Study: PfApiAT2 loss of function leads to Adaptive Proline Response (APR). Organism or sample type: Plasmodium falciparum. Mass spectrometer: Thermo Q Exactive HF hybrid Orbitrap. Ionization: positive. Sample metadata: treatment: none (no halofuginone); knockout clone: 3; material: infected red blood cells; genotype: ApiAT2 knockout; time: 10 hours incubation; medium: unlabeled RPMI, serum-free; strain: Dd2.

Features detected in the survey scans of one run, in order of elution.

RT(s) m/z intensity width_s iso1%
406 401.345 1.7e6 3 15
406 754.533 1.4e6 3 53
406 793.615 1.0e6 3 47
406 81.505 9.9e5 2 -
406 101.071 7.4e5 2 -
406 718.573 5.9e5 2 31
406 81.840 5.1e5 3 -
406 791.598 4.7e5 3 44
406 769.553 3.9e5 2 -
406 183.640 3.5e5 2 -
406 690.540 3.0e5 2 48
406 81.170 3.0e5 2 -
406 81.616 1.9e6 1 -
406 719.540 1.1e6 3 -
406 752.517 3.3e5 2 37
407 147.076 1.4e6 2 -
407 735.640 2.9e5 1 -
407 422.325 2.7e5 3 -
407 718.537 2.3e6 3 -
407 80.060 4.6e5 2 -
407 728.520 2.5e6 4 41
407 720.587 1.5e6 3 32
407 742.536 9.2e5 4 46
407 78.503 8.7e5 1 -
407 726.503 2.9e5 3 45
408 72.081 2.8e5 2 -
408 166.086 1.4e6 1 -
408 141.958 1.1e6 2 -
408 78.614 3.8e5 2 -
408 774.561 3.5e5 6 57
408 186.218 3.4e5 3 -
408 798.563 3.0e5 4 54
408 147.076 2.8e6 11 -
408 128.131 1.2e6 1 -
408 164.092 8.0e5 4 11
408 118.065 6.6e5 10 -
408 765.583 4.0e5 3 54
409 120.081 1.5e6 2 -
409 78.502 3.6e5 3 -
409 616.176 3.2e5 6 40
409 101.071 1.9e6 3 -
409 398.326 5.2e5 3 -
409 130.050 4.6e5 6 -
409 184.170 3.0e5 5 -
409 371.326 6.1e5 3 -
409 127.125 5.1e5 2 -
410 141.958 2.5e6 2 2
410 182.985 2.5e6 3 4
410 101.071 2.3e6 2 -
410 159.969 9.3e5 3 -
410 692.521 8.0e5 4 46
410 172.956 4.2e5 2 -
410 131.930 2.8e5 2 -
410 146.154 2.4e5 15 -
410 127.125 9.2e5 1 -
410 386.326 5.7e5 3 -
410 72.081 4.1e5 3 -
411 186.215 3.2e5 3 -
411 778.593 3.6e5 4 55
411 288.289 3.5e5 17 -
411 678.505 1.0e6 3 43
411 301.284 5.5e5 4 18
411 776.577 4.3e5 7 -
411 127.125 1.7e6 1 10
411 83.060 6.6e5 5 -
411 121.084 2.5e5 4 -
412 173.130 2.4e6 3 -
412 210.050 3.3e5 4 12
412 157.110 2.6e5 4 12
412 196.118 3.5e5 3 12
413 186.213 3.2e5 6 -
413 218.100 1.1e6 3 -
413 369.084 3.1e5 6 -
413 372.310 5.6e5 3 30
413 186.213 3.1e5 5 -
414 101.071 2.7e6 3 -
414 118.065 6.5e5 30 -
414 144.982 7.1e5 9 -
414 72.081 4.9e5 3 -
414 130.097 4.3e5 2 -
414 214.100 2.5e5 17 -
414 139.131 1.5e6 2 -
414 564.358 3.3e5 4 -
414 116.107 2.6e5 6 -
414 75.100 5.0e5 4 -
414 174.149 3.8e5 6 11
414 118.086 3.3e5 16 -
415 72.081 5.1e5 3 -
415 87.055 4.5e5 7 -
415 186.228 2.7e5 9 -
415 130.097 4.5e5 3 8
416 231.170 2.7e5 5 -
417 230.140 4.8e5 10 -
417 165.054 1.1e6 2 10
417 284.331 2.1e6 29 20
417 129.139 1.9e6 9 9
417 202.216 1.6e6 31 -
417 83.060 1.1e6 4 -
417 102.128 9.3e5 7 -
417 226.045 5.5e5 3 11
417 121.101 2.6e5 5 -
417 144.982 1.0e6 7 5
417 136.075 7.0e5 3 10
417 75.100 6.0e5 5 -
417 112.112 4.0e5 6 -
418 90.977 3.2e5 8 -
419 130.086 9.1e5 3 7
419 343.295 1.0e6 4 -
419 158.154 5.7e5 6 -
419 200.085 3.0e5 5 -
419 704.484 2.7e5 5 -
421 75.100 6.1e5 3 -
421 171.149 3.7e5 36 -
421 365.277 2.4e5 5 -
421 163.133 1.2e6 6 -
422 186.215 3.3e5 4 -
422 72.081 4.2e5 2 -
423 86.096 7.8e5 2 -
423 246.090 1.2e6 4 9
423 90.091 6.1e5 6 -
423 150.127 4.2e5 5 15
423 214.081 3.3e5 26 -
424 90.519 6.6e5 3 -
424 90.184 4.4e5 2 -
424 90.408 1.4e6 4 -
424 231.116 5.6e5 94 -
424 398.340 4.5e5 5 56
424 90.518 2.7e5 1 -
424 165.113 7.7e5 5 -
424 90.407 6.4e5 3 -
425 678.469 2.0e6 5 47
425 147.076 1.7e6 5 -
425 184.073 1.5e6 5 -
425 90.184 5.4e5 2 -
425 700.451 5.2e5 4 -
425 147.169 4.2e5 2 -
425 90.296 2.6e5 4 -
425 694.464 5.5e5 3 46
425 90.183 2.3e5 2 -
425 799.667 9.2e5 4 -
425 608.384 2.4e5 4 29
427 787.666 2.0e6 5 48
427 676.453 8.3e5 5 37
428 176.066 1.3e6 4 7
428 133.106 8.0e5 1 4
428 192.159 7.6e5 5 11
428 783.636 5.5e5 4 48
428 186.213 2.8e5 6 -
429 144.982 8.5e5 9 6
429 83.060 7.2e5 6 -
429 759.635 7.0e5 4 48
429 102.128 6.9e5 8 -
429 757.620 6.8e5 4 55
429 734.624 4.2e5 4 25
429 664.454 4.2e5 6 40
430 247.166 3.8e5 30 16
430 214.079 2.7e5 38 -
430 163.133 1.1e6 11 -
430 124.087 8.9e5 11 -
430 733.617 8.2e5 7 -
430 186.213 3.3e5 9 -
431 118.123 4.7e5 13 9
431 72.081 3.9e5 10 -
431 112.112 3.2e5 9 -
431 228.098 2.9e5 5 14
431 150.058 1.3e6 5 6
431 133.032 3.9e5 4 -
431 186.230 2.4e5 3 -
432 666.433 9.7e5 4 39
432 292.132 4.1e5 5 -
432 186.214 3.3e5 5 8
433 86.096 2.6e6 1 -
433 75.100 1.4e6 3 -
434 672.420 6.3e5 5 37
434 90.977 3.8e5 1 -
434 753.586 8.1e5 4 45
434 133.105 5.1e5 4 -
434 728.574 3.7e5 4 -
434 729.589 2.4e6 4 46
434 706.592 1.6e6 4 23
434 751.570 4.8e5 4 48
435 144.982 9.0e5 10 -
435 176.066 7.6e5 5 -
435 83.060 5.3e5 3 -
435 90.977 4.0e5 1 -
435 278.116 5.1e5 4 14
435 186.215 2.6e5 3 -
436 83.060 4.9e5 2 -
436 260.124 1.2e6 4 11
436 739.571 2.8e5 3 58
436 717.589 1.1e6 4 45
436 78.174 1.5e6 2 -
436 78.172 6.9e5 1 -
436 78.284 5.8e5 4 -
436 741.528 3.0e5 3 51
437 186.215 2.8e5 2 -
437 636.422 4.3e5 5 -
437 78.174 2.4e6 3 -
437 184.073 1.9e6 5 -
437 78.172 1.0e6 3 -
437 78.285 9.9e5 3 -
437 726.057 6.5e5 5 -
437 677.557 2.4e5 4 51
438 86.096 1.2e6 2 -
439 80.616 6.1e5 3 -
439 80.615 2.6e5 3 -
439 343.285 7.2e5 5 57
439 442.260 3.0e5 4 -
439 91.980 2.4e5 1 -
440 689.557 1.7e6 3 39
440 724.543 8.2e5 4 -
440 104.107 1.4e6 5 6
440 795.549 4.5e5 5 22
440 723.539 1.8e6 4 -
440 90.974 2.7e5 2 -
441 675.542 5.4e5 4 41
441 791.526 4.7e5 4 51
441 158.957 3.7e5 2 -
441 123.092 7.3e5 3 6
441 711.539 1.6e6 3 39
441 779.526 5.8e5 3 39
441 132.003 7.0e5 9 -
442 697.524 1.8e6 4 39
442 226.966 7.9e5 7 -
442 158.957 7.5e5 4 -
442 704.866 5.1e5 7 -
442 185.115 1.4e6 10 -
442 771.350 8.6e5 5 -
442 765.511 7.7e5 3 46
442 500.905 7.5e5 7 -
442 92.981 5.2e5 8 -
442 362.902 2.9e5 7 -
442 226.861 2.6e5 7 -
443 635.878 1.9e6 7 31
443 699.530 2.4e5 3 -
443 736.856 2.3e6 7 -
443 432.917 1.3e6 7 -
443 364.930 8.6e5 8 -
443 78.095 5.0e5 6 -
443 85.649 4.1e5 7 -
443 232.115 2.9e5 4 -
444 703.364 5.7e5 3 -
444 74.096 7.9e5 2 -
444 70.540 6.0e5 7 -
444 277.098 4.4e5 9 -
444 93.203 3.7e5 7 -
444 669.370 3.3e5 6 40
444 100.757 2.5e5 6 -
444 668.869 1.2e6 5 -
444 737.357 7.0e5 6 63
445 238.067 3.1e5 8 -
446 203.223 1.2e6 5 -
446 90.974 7.8e5 2 -
447 304.058 2.9e5 8 -
449 90.980 5.0e5 2 -
449 72.081 3.6e5 2 -
450 144.982 8.2e5 2 -
450 142.948 7.7e5 1 -
450 216.922 4.2e5 6 -
450 124.087 5.0e5 3 -
451 126.137 1.2e6 1 -
451 118.086 9.6e5 2 -
451 283.126 5.6e5 3 15
451 104.107 4.1e5 6 -
451 145.108 3.5e5 3 -
451 305.108 3.3e5 3 -
451 202.180 3.2e5 5 -
451 181.025 2.5e5 2 -
451 327.090 2.4e5 2 -
451 261.144 1.1e6 3 11
451 186.213 3.4e5 8 -
451 114.128 2.7e5 4 -
452 102.091 3.7e5 17 -
452 214.079 2.7e5 15 -
452 255.095 3.1e5 3 -
453 322.886 9.5e5 5 -
453 233.113 6.6e5 3 14
453 310.139 2.4e5 3 -
453 436.879 2.4e5 5 -
453 291.092 4.4e5 4 13
453 247.128 2.1e6 4 10
453 254.899 1.3e6 5 -
453 390.873 3.7e5 4 -
454 232.917 2.8e6 6 -
454 306.075 2.3e6 2 7
454 298.024 1.3e6 2 11
454 118.123 1.0e6 11 8
454 269.110 1.0e6 3 10
454 229.154 8.8e5 3 13
454 300.904 8.7e5 4 -
454 728.407 4.6e5 2 37
454 660.420 4.2e5 2 35
454 238.087 2.8e5 2 -
454 385.198 2.7e5 1 -
454 442.845 2.5e5 5 -
454 377.148 2.4e5 1 -
454 374.857 4.7e5 5 -
454 132.102 4.7e5 13 -
454 157.097 7.0e5 4 -
454 184.108 2.9e5 3 -
454 172.094 2.4e5 6 -
455 144.982 1.4e6 5 -
455 393.018 2.6e5 5 -
455 638.438 3.3e5 3 -
455 125.130 3.0e5 3 -
455 217.106 2.5e5 4 -
455 284.888 1.7e6 6 -
455 124.938 1.2e6 7 -
455 371.035 6.8e5 5 11
455 349.054 6.7e5 5 11
455 306.870 6.5e5 5 -
455 137.046 5.4e5 5 7
455 352.875 3.8e5 5 -
455 426.829 2.9e5 4 -
455 232.129 2.6e5 4 -
455 404.847 5.5e5 5 -
455 183.975 4.0e5 7 -
455 166.117 3.6e5 11 -
456 104.071 4.3e5 1 -
456 118.086 1.5e6 2 -
456 230.140 4.1e5 12 18
456 147.076 4.4e5 8 -
456 90.091 2.8e5 11 -
457 80.131 2.6e6 2 -
457 131.162 4.6e5 10 -
457 244.896 4.1e5 5 -
457 186.213 4.1e5 8 -
457 502.824 3.8e5 4 -
457 144.982 2.5e6 6 4
457 382.865 1.4e6 5 -
457 124.087 7.8e5 9 9
457 199.180 5.5e5 3 12
457 188.228 5.0e5 13 -
457 199.144 3.7e5 5 -
457 121.966 3.0e5 7 -
457 202.216 1.6e6 12 13
457 186.230 3.9e5 11 -
457 150.112 3.8e5 6 9
457 288.289 3.6e5 6 17
458 72.081 5.8e5 2 -
458 189.123 1.1e6 3 7
458 83.060 8.6e5 14 -
458 110.097 9.5e5 4 6
458 186.228 3.1e5 9 -
459 148.060 1.1e6 1 -
459 107.070 2.4e5 11 -
460 158.922 2.5e6 2 -
460 174.896 1.4e6 1 -
460 300.862 4.1e5 3 -
460 398.839 3.4e5 3 -
460 182.902 2.8e5 3 -
460 260.185 2.6e5 3 -
460 105.074 9.5e5 3 9
460 278.880 9.1e5 3 -
460 148.034 7.8e5 3 -
460 248.891 6.2e5 2 -
460 106.086 4.6e5 3 -
460 76.076 2.5e5 6 -
460 514.306 2.4e5 3 25
461 242.925 8.4e5 3 4
461 532.316 3.3e5 2 26
461 192.024 3.1e5 3 -
461 544.338 2.8e5 2 37
461 560.310 1.8e6 2 35
461 522.355 8.1e5 2 27
461 552.262 5.1e5 2 26
461 106.951 4.7e5 4 -
461 316.836 3.7e5 2 -
461 186.213 3.4e5 12 -
461 174.938 2.6e5 2 -
461 332.852 2.5e5 2 -
461 158.922 2.7e6 2 -
461 179.982 1.5e6 2 5
461 264.865 8.0e5 2 -
461 164.008 7.1e5 2 -
461 294.854 5.7e5 2 -
461 480.344 3.7e5 3 29
461 644.271 2.7e5 2 35
461 124.923 2.7e6 1 -
461 518.300 8.8e5 3 22
461 198.876 6.8e5 3 -
461 332.810 4.2e5 2 -
461 229.980 2.6e5 6 -
462 258.899 1.6e6 4 4
462 348.826 4.4e5 2 -
462 280.839 1.0e6 8 -
462 426.821 4.2e5 8 -
462 310.828 3.1e5 4 -
462 176.894 9.5e5 8 -
462 364.800 9.0e5 7 -
462 448.761 3.8e5 7 -
462 342.860 2.9e5 9 -
463 192.910 4.1e5 8 -
463 190.912 2.7e6 7 -
463 123.928 6.5e5 2 -
464 214.850 2.5e6 6 -
464 276.871 1.7e6 6 -
464 442.795 1.3e6 5 6
464 526.757 1.1e6 4 9
464 84.044 7.0e5 2 -
